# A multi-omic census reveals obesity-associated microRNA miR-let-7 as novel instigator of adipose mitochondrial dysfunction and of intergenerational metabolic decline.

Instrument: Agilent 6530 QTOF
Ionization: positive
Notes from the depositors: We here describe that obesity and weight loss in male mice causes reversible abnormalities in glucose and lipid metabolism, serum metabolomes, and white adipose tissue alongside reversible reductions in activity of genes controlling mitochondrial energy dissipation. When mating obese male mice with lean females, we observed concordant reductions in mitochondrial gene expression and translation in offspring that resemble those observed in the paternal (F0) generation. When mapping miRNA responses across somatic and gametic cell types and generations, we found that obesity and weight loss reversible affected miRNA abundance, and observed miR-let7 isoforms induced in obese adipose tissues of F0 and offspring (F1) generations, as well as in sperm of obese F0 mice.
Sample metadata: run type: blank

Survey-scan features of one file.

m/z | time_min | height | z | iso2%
447.071 | 5.01 | 2.3e3 | - | -
226.039 | 5.01 | 1.7e3 | - | -
224.039 | 5.01 | 9.3e2 | - | -
865.187 | 5.01 | 3.0e3 | 1 | -
528.230 | 5.01 | 2.8e3 | - | -
519.159 | 5.01 | 1.6e3 | - | -
497.179 | 5.01 | 1.6e3 | - | -
563.184 | 5.01 | 1.4e3 | - | -
852.215 | 5.01 | 1.2e3 | - | -
441.105 | 5.01 | 7.9e2 | - | -
452.072 | 5.01 | 7.9e2 | - | -
891.223 | 5.01 | 7.8e2 | - | -
965.327 | 5.02 | 2.0e3 | 1 | -
534.209 | 5.02 | 1.5e3 | - | -
725.312 | 5.02 | 1.4e3 | - | -
653.240 | 5.02 | 1.4e3 | - | -
651.233 | 5.02 | 7.5e2 | - | -
855.229 | 5.03 | 2.4e3 | 1 | -
409.126 | 5.03 | 1.8e3 | - | -
653.233 | 5.03 | 1.5e3 | - | -
517.055 | 5.03 | 1.4e3 | - | -
639.255 | 5.03 | 9.1e2 | - | -
125.986 | 5.03 | 2.8e3 | - | -
675.220 | 5.03 | 1.5e3 | - | -
100.158 | 5.03 | 7.5e2 | - | -
631.191 | 5.04 | 3.1e3 | - | -
455.085 | 5.04 | 2.7e3 | - | -
354.154 | 5.04 | 2.5e3 | - | -
116.070 | 5.04 | 2.5e3 | - | -
159.009 | 5.04 | 1.1e3 | - | -
389.071 | 5.04 | 8.5e2 | - | -
602.263 | 5.04 | 8.4e2 | - | -
61.008 | 5.04 | 2.3e3 | - | -
565.182 | 5.04 | 2.2e3 | 1 | -
238.107 | 5.04 | 2.1e3 | - | -
541.207 | 5.04 | 1.6e3 | - | -
90.508 | 5.04 | 1.4e3 | - | -
704.276 | 5.04 | 1.2e3 | - | -
144.036 | 5.04 | 9.3e2 | - | -
585.221 | 5.04 | 8.0e2 | - | -
893.249 | 5.05 | 1.9e3 | - | -
887.229 | 5.05 | 3.0e3 | 1 | -
431.142 | 5.05 | 2.9e3 | - | -
871.258 | 5.05 | 2.1e3 | - | -
857.266 | 5.05 | 7.4e2 | - | -
492.097 | 5.06 | 2.6e3 | - | -
491.097 | 5.06 | 2.3e3 | - | -
105.045 | 5.06 | 1.0e3 | - | -
451.152 | 5.06 | 3.5e3 | 2 | -
534.094 | 5.06 | 3.3e3 | 1 | 15
232.072 | 5.06 | 2.9e3 | - | -
239.567 | 5.06 | 2.3e3 | - | -
953.241 | 5.06 | 2.2e3 | - | -
670.235 | 5.06 | 2.2e3 | 2 | -
171.102 | 5.06 | 2.0e3 | - | -
381.188 | 5.06 | 1.4e3 | - | -
246.054 | 5.06 | 1.1e3 | - | -
510.116 | 5.06 | 1.0e3 | - | -
926.250 | 5.06 | 9.5e2 | 1 | -
299.044 | 5.06 | 7.6e2 | - | -
213.053 | 5.07 | 2.4e3 | - | -
231.072 | 5.07 | 2.4e3 | - | -
930.256 | 5.07 | 2.2e3 | - | -
257.080 | 5.07 | 2.0e3 | - | -
552.230 | 5.07 | 2.0e3 | 1 | -
929.260 | 5.07 | 2.0e3 | - | -
972.263 | 5.07 | 1.6e3 | 1 | -
935.257 | 5.07 | 1.4e3 | - | -
275.093 | 5.07 | 9.0e2 | - | -
506.095 | 5.07 | 8.3e2 | - | -
209.119 | 5.07 | 1.9e3 | - | -
301.103 | 5.07 | 1.6e3 | - | -
651.238 | 5.07 | 1.5e3 | 1 | -
497.091 | 5.07 | 1.2e3 | - | -
509.137 | 5.08 | 3.1e3 | - | -
954.244 | 5.08 | 1.1e3 | 1 | -
501.095 | 5.08 | 1.1e3 | - | -
213.185 | 5.09 | 2.3e3 | - | -
195.175 | 5.09 | 1.7e3 | - | -
177.163 | 5.09 | 1.6e3 | - | -
607.212 | 5.09 | 1.5e3 | - | -
558.229 | 5.09 | 8.3e2 | - | -
565.178 | 5.09 | 1.6e3 | - | -
528.226 | 5.09 | 1.2e3 | - | -
561.085 | 5.09 | 1.2e3 | - | -
352.129 | 5.09 | 1.0e3 | - | -
585.237 | 5.09 | 8.2e2 | - | -
499.111 | 5.10 | 3.5e3 | - | -
943.280 | 5.10 | 3.0e3 | 1 | -
609.208 | 5.10 | 1.7e3 | 1 | -
158.964 | 5.10 | 1.2e3 | - | -
602.258 | 5.10 | 1.1e3 | - | -
741.287 | 5.10 | 7.7e2 | - | -
747.296 | 5.10 | 3.5e3 | - | -
675.218 | 5.10 | 1.9e3 | - | -
419.315 | 5.10 | 9.3e2 | - | -
110.010 | 5.10 | 8.1e2 | - | -
334.187 | 5.10 | 8.1e2 | - | -
719.241 | 5.11 | 1.8e3 | - | -
195.994 | 5.11 | 7.6e2 | - | -
678.328 | 5.11 | 7.4e2 | - | -
981.299 | 5.11 | 2.5e3 | - | -
967.333 | 5.11 | 1.9e3 | - | -
294.204 | 5.11 | 1.4e3 | - | -
959.309 | 5.11 | 1.3e3 | 1 | -
475.166 | 5.12 | 3.1e3 | 1 | -
535.124 | 5.12 | 2.7e3 | - | -
975.282 | 5.12 | 2.7e3 | - | -
253.089 | 5.12 | 1.7e3 | - | -
186.220 | 5.12 | 8.8e2 | - | -
473.169 | 5.12 | 7.6e2 | - | -
495.178 | 5.12 | 3.6e3 | 2 | -
553.162 | 5.12 | 2.6e3 | - | -
536.122 | 5.12 | 2.6e3 | - | -
470.213 | 5.12 | 2.4e3 | 1 | -
596.258 | 5.12 | 1.6e3 | - | -
736.277 | 5.12 | 1.2e3 | - | -
526.176 | 5.12 | 9.2e2 | - | -
1042.295 | 5.12 | 8.9e2 | - | -
165.093 | 5.13 | 3.4e3 | - | -
578.121 | 5.13 | 3.2e3 | 1 | -
987.364 | 5.13 | 2.0e3 | 1 | 86
213.053 | 5.13 | 1.9e3 | - | -
1018.310 | 5.13 | 1.6e3 | - | -
541.117 | 5.13 | 1.3e3 | - | -
1017.305 | 5.13 | 1.2e3 | - | -
554.143 | 5.13 | 1.2e3 | - | -
425.215 | 5.13 | 1.1e3 | - | -
254.085 | 5.14 | 3.3e3 | - | -
253.592 | 5.14 | 9.0e2 | - | -
254.583 | 5.14 | 9.0e2 | - | -
585.229 | 5.14 | 7.9e2 | - | -
231.064 | 5.14 | 7.7e2 | - | -
589.281 | 5.14 | 2.2e3 | - | -
594.227 | 5.14 | 1.9e3 | - | -
1041.290 | 5.14 | 1.9e3 | - | -
697.259 | 5.15 | 1.3e3 | - | -
545.129 | 5.15 | 1.1e3 | - | -
695.264 | 5.15 | 1.1e3 | - | -
622.261 | 5.15 | 9.0e2 | - | -
1031.334 | 5.15 | 3.1e3 | 1 | -
605.108 | 5.15 | 1.5e3 | 1 | -
294.206 | 5.15 | 1.4e3 | - | -
765.381 | 5.15 | 1.3e3 | - | -
719.241 | 5.15 | 1.2e3 | - | -
348.217 | 5.15 | 1.0e3 | - | -
761.277 | 5.15 | 9.5e2 | - | -
678.333 | 5.15 | 8.2e2 | - | -
764.380 | 5.16 | 3.4e3 | 1 | -
704.277 | 5.16 | 2.5e3 | - | -
763.269 | 5.16 | 1.3e3 | - | -
646.285 | 5.16 | 1.1e3 | - | -
155.048 | 5.16 | 7.7e2 | - | -
211.111 | 5.16 | 2.3e3 | - | -
154.966 | 5.16 | 1.1e3 | - | -
497.184 | 5.17 | 3.6e3 | - | -
519.191 | 5.17 | 2.7e3 | - | -
622.146 | 5.17 | 2.6e3 | 1 | -
580.149 | 5.17 | 2.5e3 | - | -
514.240 | 5.17 | 2.3e3 | 1 | -
726.314 | 5.17 | 2.0e3 | - | -
180.160 | 5.17 | 1.8e3 | - | -
89.060 | 5.17 | 1.8e3 | - | -
659.302 | 5.17 | 1.5e3 | - | -
419.309 | 5.17 | 9.8e2 | - | -
213.052 | 5.17 | 8.0e2 | - | -
769.337 | 5.18 | 2.9e3 | 1 | 20
597.187 | 5.18 | 2.3e3 | - | -
579.151 | 5.18 | 2.2e3 | - | -
640.281 | 5.18 | 1.7e3 | - | -
45.035 | 5.18 | 1.1e3 | - | -
469.240 | 5.18 | 1.1e3 | - | -
275.605 | 5.18 | 1.0e3 | - | -
290.580 | 5.18 | 7.7e2 | - | -
276.098 | 5.19 | 2.7e3 | - | -
283.591 | 5.19 | 2.4e3 | 2 | -
539.204 | 5.19 | 2.4e3 | - | -
396.154 | 5.19 | 1.5e3 | - | -
649.133 | 5.19 | 1.5e3 | 1 | -
585.140 | 5.19 | 1.2e3 | - | -
813.363 | 5.19 | 1.7e3 | 1 | -
741.290 | 5.19 | 7.5e2 | 1 | -
808.407 | 5.20 | 1.7e3 | 1 | -
807.296 | 5.20 | 1.1e3 | - | -
144.037 | 5.20 | 7.5e2 | - | -
617.219 | 5.21 | 2.6e3 | - | -
101.082 | 5.22 | 1.0e3 | - | -
667.189 | 5.22 | 7.8e2 | - | -
563.211 | 5.22 | 2.6e3 | - | -
613.216 | 5.22 | 2.5e3 | - | -
558.266 | 5.22 | 2.4e3 | 1 | -
624.171 | 5.22 | 2.0e3 | - | -
298.110 | 5.22 | 1.9e3 | 2 | -
623.173 | 5.22 | 1.8e3 | - | -
297.119 | 5.22 | 1.5e3 | - | -
693.161 | 5.22 | 1.5e3 | - | -
641.220 | 5.22 | 1.5e3 | - | -
360.166 | 5.22 | 1.3e3 | - | -
666.172 | 5.23 | 1.8e3 | - | -
694.153 | 5.23 | 1.2e3 | 1 | -
